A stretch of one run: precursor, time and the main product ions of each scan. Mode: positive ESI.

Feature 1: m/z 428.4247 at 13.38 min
116.0592 Th, 4.5; 123.1081 Th, 6.0; 158.0472 Th, 4.4; 167.1590 Th, 4.5; 179.0814 Th, 4.3; 197.9992 Th, 7.2; 204.1297 Th, 6.3; 227.1593 Th, 7.6; 232.1963 Th, 7.7; 245.1861 Th, 5.0; 247.1197 Th, 4.8; 254.1944 Th, 4.3; 261.2083 Th, 8.8; 313.2387 Th, 4.7; 314.2176 Th, 4.9; 324.3511 Th, 4.7; 349.3419 Th, 5.1; 362.0659 Th, 5.3; 374.2056 Th, 5.9; 386.2017 Th, 6.2; 387.0421 Th, 6.2; 408.3998 Th, 5.9; 410.4032 Th, 5.9; 412.3909 Th, 4.5; 413.4080 Th, 4.0; 426.2426 Th, 5.9; 426.3399 Th, 6.3; 428.4230 Th, 100.0

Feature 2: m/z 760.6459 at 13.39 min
94.0599 Th, 9.9; 125.0094 Th, 10.0; 166.0711 Th, 6.3; 176.1619 Th, 6.6; 184.0881 Th, 100.0; 185.0937 Th, 7.1; 214.0544 Th, 9.2; 218.9978 Th, 7.4; 283.0836 Th, 5.0; 327.2359 Th, 10.3; 335.1439 Th, 8.6; 336.8272 Th, 5.3; 356.0879 Th, 5.3; 411.3058 Th, 6.6; 453.4083 Th, 9.0; 469.4332 Th, 6.1; 496.3833 Th, 6.0; 526.3770 Th, 9.2; 561.4442 Th, 7.4; 574.5386 Th, 5.0; 579.5621 Th, 5.8; 760.6472 Th, 6.9

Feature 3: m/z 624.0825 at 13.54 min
394.0036 Th, 5.9; 476.0319 Th, 5.6; 478.0273 Th, 6.5; 540.0499 Th, 15.0; 558.0623 Th, 6.3; 622.0809 Th, 100.0

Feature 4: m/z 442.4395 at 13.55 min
97.0346 Th, 4.9; 137.1065 Th, 5.4; 184.0875 Th, 5.1; 189.0426 Th, 3.3; 233.0206 Th, 5.2; 245.0955 Th, 4.1; 277.1910 Th, 3.5; 295.3372 Th, 3.7; 314.2630 Th, 4.9; 344.9046 Th, 3.4; 373.2214 Th, 3.5; 410.9264 Th, 4.6; 420.3365 Th, 3.6; 427.4249 Th, 3.8; 440.1683 Th, 4.5; 440.3476 Th, 4.3; 442.4398 Th, 100.0

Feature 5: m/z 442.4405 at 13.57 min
133.0956 Th, 3.9; 165.1475 Th, 4.2; 184.0904 Th, 3.4; 189.0182 Th, 3.1; 190.1404 Th, 5.4; 258.2226 Th, 2.8; 264.1724 Th, 4.5; 283.7394 Th, 4.8; 293.1755 Th, 3.5; 300.2600 Th, 3.5; 314.2738 Th, 3.9; 326.7505 Th, 4.2; 330.2670 Th, 3.8; 346.1871 Th, 3.4; 358.1351 Th, 2.7; 377.3654 Th, 5.0; 394.6779 Th, 2.7; 426.4149 Th, 4.1; 427.4160 Th, 2.8; 428.4286 Th, 3.0; 440.2938 Th, 2.8; 442.4406 Th, 100.0

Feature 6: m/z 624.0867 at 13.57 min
394.0022 Th, 5.6; 456.0248 Th, 5.7; 476.0310 Th, 4.3; 478.0296 Th, 6.7; 540.0519 Th, 14.1; 558.0636 Th, 4.3; 622.0807 Th, 100.0

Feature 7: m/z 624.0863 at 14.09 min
456.0319 Th, 6.1; 478.0303 Th, 4.1; 540.0516 Th, 13.4; 558.0641 Th, 4.0; 622.0825 Th, 100.0; 624.0893 Th, 4.3

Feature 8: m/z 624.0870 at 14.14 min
269.9599 Th, 4.1; 333.9802 Th, 4.2; 351.9889 Th, 4.1; 394.0014 Th, 4.4; 458.0224 Th, 4.1; 476.0352 Th, 4.9; 478.0331 Th, 6.2; 540.0515 Th, 15.4; 558.0629 Th, 6.4; 622.0829 Th, 100.0; 624.0887 Th, 5.1

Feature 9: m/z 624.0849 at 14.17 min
394.0042 Th, 4.5; 414.0140 Th, 5.2; 476.0357 Th, 6.6; 478.0319 Th, 9.3; 540.0508 Th, 18.2; 558.0649 Th, 14.0; 622.0815 Th, 100.0

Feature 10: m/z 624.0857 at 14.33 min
291.9586 Th, 4.2; 331.9803 Th, 7.8; 393.9978 Th, 5.2; 456.0211 Th, 5.2; 476.0336 Th, 6.3; 478.0297 Th, 9.5; 540.0540 Th, 23.3; 541.0540 Th, 4.1; 558.0618 Th, 10.3; 622.0815 Th, 100.0; 624.0842 Th, 5.2

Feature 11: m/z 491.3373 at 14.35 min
95.0998 Th, 15.6; 170.0703 Th, 12.6; 185.1326 Th, 11.5; 229.1645 Th, 12.8; 271.1902 Th, 9.4; 281.1398 Th, 9.4; 310.3492 Th, 6.9; 382.3586 Th, 8.7; 405.2261 Th, 8.0; 413.8365 Th, 13.8; 425.8724 Th, 13.1; 430.4051 Th, 11.2; 474.5541 Th, 7.3; 488.4132 Th, 11.9; 488.4642 Th, 11.2; 488.5257 Th, 10.1; 489.3460 Th, 14.9; 489.4230 Th, 6.7; 489.8183 Th, 10.3; 491.3398 Th, 100.0

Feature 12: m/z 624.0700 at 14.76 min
331.9703 Th, 5.0; 416.0023 Th, 5.0; 456.0137 Th, 4.6; 476.0185 Th, 6.0; 478.0166 Th, 7.9; 540.0355 Th, 17.1; 541.0334 Th, 4.6; 622.0641 Th, 100.0; 624.0662 Th, 4.4

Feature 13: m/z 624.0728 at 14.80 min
393.9950 Th, 5.9; 413.9969 Th, 5.7; 415.9964 Th, 6.8; 456.0106 Th, 4.9; 478.0158 Th, 6.2; 540.0324 Th, 15.5; 558.0407 Th, 6.4; 622.0635 Th, 100.0; 622.1462 Th, 4.9; 624.0737 Th, 4.3

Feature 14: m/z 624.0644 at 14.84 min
395.9838 Th, 4.0; 476.0189 Th, 5.2; 478.0089 Th, 4.9; 540.0329 Th, 13.1; 558.0437 Th, 6.9; 622.0607 Th, 100.0

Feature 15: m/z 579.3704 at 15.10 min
129.0770 Th, 9.0; 183.0689 Th, 6.2; 183.1389 Th, 6.2; 184.0843 Th, 9.8; 214.0907 Th, 7.6; 227.1334 Th, 9.8; 243.0902 Th, 7.9; 300.3043 Th, 7.9; 315.1581 Th, 6.7; 410.2265 Th, 8.1; 413.1789 Th, 9.7; 437.2831 Th, 8.3; 441.3370 Th, 5.7; 443.2475 Th, 6.4; 445.1370 Th, 6.9; 453.2257 Th, 10.7; 488.3495 Th, 8.6; 498.7849 Th, 8.8; 507.2645 Th, 6.2; 573.5918 Th, 7.9; 576.4113 Th, 6.9; 576.4592 Th, 4.8; 577.3717 Th, 7.6; 577.4258 Th, 6.7; 579.3728 Th, 100.0

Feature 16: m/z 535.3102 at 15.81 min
109.0964 Th, 12.8; 183.0635 Th, 10.0; 218.7479 Th, 6.5; 233.9801 Th, 9.0; 252.2631 Th, 10.2; 264.2637 Th, 9.8; 295.1249 Th, 8.6; 311.1928 Th, 6.1; 313.0927 Th, 9.4; 316.2450 Th, 9.2; 332.1454 Th, 8.8; 399.2852 Th, 10.8; 405.2134 Th, 9.8; 446.2605 Th, 6.9; 447.3319 Th, 9.0; 451.0350 Th, 6.9; 453.6942 Th, 11.4; 487.3066 Th, 6.3; 488.9315 Th, 7.5; 489.2129 Th, 10.2; 518.2801 Th, 9.0; 532.3781 Th, 19.6; 533.2889 Th, 12.6; 533.3990 Th, 7.9; 533.4495 Th, 8.1; 533.5322 Th, 10.0; 535.3096 Th, 100.0

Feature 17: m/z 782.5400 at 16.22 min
146.9761 Th, 64.8; 184.0668 Th, 100.0; 577.4987 Th, 16.7; 578.5007 Th, 10.2; 599.4794 Th, 31.8; 600.4810 Th, 13.2; 723.4686 Th, 32.8; 724.4703 Th, 13.6; 782.5403 Th, 47.9

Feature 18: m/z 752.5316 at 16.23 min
121.0984 Th, 7.2; 129.0501 Th, 7.2; 133.0966 Th, 13.5; 135.1114 Th, 6.6; 145.0933 Th, 11.2; 146.9776 Th, 15.3; 161.1259 Th, 7.3; 171.1135 Th, 8.0; 175.1419 Th, 10.3; 187.1459 Th, 7.4; 189.1552 Th, 10.8; 203.1709 Th, 23.2; 294.3043 Th, 11.5; 295.3069 Th, 10.5; 307.2897 Th, 18.7; 330.2654 Th, 14.1; 361.2609 Th, 100.0; 362.2633 Th, 39.7; 363.2681 Th, 7.7; 389.2912 Th, 8.3; 392.2780 Th, 29.3; 393.2811 Th, 6.7; 441.2195 Th, 7.4; 466.3102 Th, 6.6; 551.4831 Th, 8.6; 573.4689 Th, 9.1; 611.5163 Th, 13.7; 697.4488 Th, 13.3

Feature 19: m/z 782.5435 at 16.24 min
146.9770 Th, 65.2; 184.0674 Th, 100.0; 577.5004 Th, 19.3; 578.5025 Th, 7.2; 599.4811 Th, 29.3; 600.4843 Th, 13.8; 723.4706 Th, 29.1; 724.4729 Th, 10.3; 725.4747 Th, 4.6; 782.5423 Th, 45.6

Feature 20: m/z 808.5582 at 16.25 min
146.9770 Th, 91.8; 184.0674 Th, 100.0; 185.0697 Th, 4.8; 603.5150 Th, 23.6; 604.5167 Th, 9.8; 625.4965 Th, 52.9; 626.4998 Th, 20.7; 627.5039 Th, 8.2; 749.4862 Th, 46.2; 750.4883 Th, 21.9; 751.4951 Th, 6.5; 808.5573 Th, 77.3

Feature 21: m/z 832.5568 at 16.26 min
146.9767 Th, 68.2; 184.0677 Th, 24.0; 185.0710 Th, 3.7; 203.1744 Th, 3.8; 341.2922 Th, 9.3; 489.2216 Th, 6.9; 627.5158 Th, 18.5; 628.5153 Th, 8.9; 649.4956 Th, 91.1; 650.4993 Th, 39.6; 651.4994 Th, 12.1; 773.4843 Th, 71.8; 774.4873 Th, 29.1; 775.4921 Th, 9.4; 832.5563 Th, 100.0

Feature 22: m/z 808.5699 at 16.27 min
146.9791 Th, 81.5; 184.0700 Th, 100.0; 185.0731 Th, 4.1; 603.5234 Th, 21.5; 604.5273 Th, 8.4; 625.5060 Th, 53.0; 626.5084 Th, 19.8; 627.5136 Th, 5.0; 749.4952 Th, 42.3; 750.4987 Th, 19.0; 751.5022 Th, 5.3; 808.5687 Th, 66.2

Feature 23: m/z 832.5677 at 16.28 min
105.0680 Th, 4.1; 146.9790 Th, 79.1; 184.0691 Th, 42.9; 203.1747 Th, 4.6; 341.2980 Th, 8.0; 469.2572 Th, 4.2; 489.2271 Th, 8.1; 627.5220 Th, 16.3; 628.5281 Th, 13.4; 649.5048 Th, 100.0; 650.5077 Th, 41.0; 651.5084 Th, 13.4; 773.4949 Th, 55.1; 774.4961 Th, 24.4; 775.5035 Th, 8.6; 776.5754 Th, 7.3; 832.5681 Th, 71.8

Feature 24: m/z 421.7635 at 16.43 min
124.9992 Th, 51.9; 142.9994 Th, 11.4; 153.0198 Th, 13.5; 163.0144 Th, 77.2; 165.0181 Th, 11.7; 166.0614 Th, 19.5; 166.9979 Th, 14.4; 167.0359 Th, 11.1; 170.9936 Th, 16.2; 172.9896 Th, 13.6; 174.9893 Th, 22.7; 181.0242 Th, 21.0; 183.0327 Th, 12.1; 184.0727 Th, 45.6; 184.9854 Th, 14.5; 185.0081 Th, 23.3; 189.0047 Th, 23.1; 191.0013 Th, 22.9; 199.0236 Th, 16.4; 203.0205 Th, 12.9; 225.0424 Th, 14.1; 227.0508 Th, 11.5; 331.1350 Th, 11.6; 333.1490 Th, 41.1; 334.1648 Th, 20.4; 335.1658 Th, 100.0; 336.1680 Th, 21.3; 337.1757 Th, 14.4

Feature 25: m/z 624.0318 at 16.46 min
477.9880 Th, 5.0; 540.0047 Th, 11.7; 558.0143 Th, 4.6; 622.0283 Th, 100.0

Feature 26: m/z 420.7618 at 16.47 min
124.9990 Th, 27.7; 130.9981 Th, 6.9; 136.9976 Th, 6.1; 152.9969 Th, 7.5; 163.0150 Th, 47.7; 166.0623 Th, 8.6; 170.9940 Th, 6.8; 173.9974 Th, 5.9; 179.0306 Th, 6.0; 181.0254 Th, 13.9; 184.0721 Th, 27.3; 184.9911 Th, 7.2; 189.0070 Th, 11.0; 190.9997 Th, 8.0; 199.0006 Th, 5.7; 237.0547 Th, 10.6; 237.9914 Th, 9.5; 279.1033 Th, 7.4; 331.1343 Th, 15.5; 333.1501 Th, 41.1; 334.1661 Th, 24.5; 335.1657 Th, 100.0; 336.1677 Th, 26.1; 337.1774 Th, 15.8; 351.1624 Th, 14.3; 353.1729 Th, 9.0; 355.1924 Th, 11.3; 357.2086 Th, 5.7

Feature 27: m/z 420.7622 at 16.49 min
124.9992 Th, 28.9; 144.9944 Th, 8.6; 151.0185 Th, 9.0; 163.0148 Th, 61.2; 166.0633 Th, 16.4; 181.0224 Th, 13.5; 184.0721 Th, 31.2; 184.9862 Th, 12.3; 200.9953 Th, 8.0; 203.0524 Th, 8.4; 213.0392 Th, 8.4; 215.0522 Th, 7.8; 237.9919 Th, 9.3; 255.0663 Th, 9.1; 281.0942 Th, 7.9; 283.1139 Th, 11.2; 331.1318 Th, 15.1; 331.2101 Th, 7.9; 333.1504 Th, 35.0; 334.1678 Th, 13.8; 335.1653 Th, 100.0; 336.1671 Th, 33.9; 337.1802 Th, 11.8; 351.1595 Th, 11.2; 353.1764 Th, 15.0; 355.1929 Th, 11.0; 357.2061 Th, 17.1; 363.1933 Th, 7.9

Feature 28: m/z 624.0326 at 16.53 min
477.9871 Th, 4.8; 540.0045 Th, 11.7; 622.0287 Th, 100.0

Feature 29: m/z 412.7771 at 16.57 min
124.9990 Th, 17.5; 129.9714 Th, 10.6; 130.9713 Th, 10.2; 134.9885 Th, 11.9; 135.9658 Th, 10.3; 141.9621 Th, 10.8; 163.0137 Th, 17.2; 184.0706 Th, 10.2; 209.0256 Th, 10.2; 217.8065 Th, 10.2; 234.8672 Th, 10.2; 238.1289 Th, 10.0; 248.9011 Th, 10.3; 295.1068 Th, 10.3; 295.1953 Th, 10.3; 319.1899 Th, 75.4; 320.1994 Th, 25.7; 321.1730 Th, 12.7; 323.2275 Th, 16.3; 331.7932 Th, 11.6; 336.1706 Th, 11.1; 337.2032 Th, 100.0; 338.2015 Th, 35.8; 339.2198 Th, 17.7; 341.1949 Th, 10.0; 341.2435 Th, 17.4; 342.2404 Th, 11.0; 355.2177 Th, 11.7

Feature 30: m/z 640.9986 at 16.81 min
156.8907 Th, 10.1; 167.9353 Th, 12.2; 243.9177 Th, 10.4; 248.9010 Th, 10.6; 248.9792 Th, 11.2; 250.9473 Th, 10.4; 299.9923 Th, 14.1; 323.0491 Th, 12.4; 368.8506 Th, 10.7; 393.9629 Th, 10.4; 407.4685 Th, 11.1; 413.9851 Th, 11.2; 426.6603 Th, 11.1; 437.9346 Th, 10.9; 455.9870 Th, 10.6; 458.9549 Th, 14.8; 459.7047 Th, 10.7; 475.9732 Th, 10.1; 478.6962 Th, 10.2; 482.9808 Th, 10.9; 486.8064 Th, 10.2; 513.0577 Th, 12.1; 539.9871 Th, 13.8; 562.0043 Th, 13.8; 602.0211 Th, 100.0; 603.0235 Th, 15.3; 628.3547 Th, 11.1; 637.9564 Th, 12.2

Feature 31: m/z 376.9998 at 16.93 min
113.9628 Th, 22.4; 115.9575 Th, 100.0; 133.9714 Th, 36.3; 179.0123 Th, 21.1; 192.9736 Th, 13.0; 195.0446 Th, 14.3; 207.0471 Th, 12.4; 238.9821 Th, 13.7; 246.9259 Th, 18.9; 248.9017 Th, 18.7; 270.9834 Th, 13.7; 278.8172 Th, 13.7; 288.9264 Th, 17.4; 289.9388 Th, 15.0; 301.0883 Th, 12.8; 301.3456 Th, 14.1; 308.7975 Th, 13.1; 309.9583 Th, 13.9; 323.8571 Th, 15.2; 333.1465 Th, 17.4; 333.2209 Th, 15.4; 336.1667 Th, 13.3; 337.1771 Th, 30.9; 353.1815 Th, 19.8; 354.2039 Th, 12.6; 355.9507 Th, 17.4; 355.9956 Th, 13.1; 373.9639 Th, 21.5

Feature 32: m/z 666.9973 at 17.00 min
309.9504 Th, 6.4; 539.9982 Th, 10.6; 558.0262 Th, 4.1; 602.0218 Th, 8.1; 615.5444 Th, 4.6; 622.0250 Th, 100.0; 623.0294 Th, 13.4

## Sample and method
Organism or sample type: Homo sapiens
Instrument: maXis
Preparation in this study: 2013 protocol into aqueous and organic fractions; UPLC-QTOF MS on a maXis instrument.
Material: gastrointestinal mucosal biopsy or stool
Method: organic extract, maXis
Title: Human dataset
Accession: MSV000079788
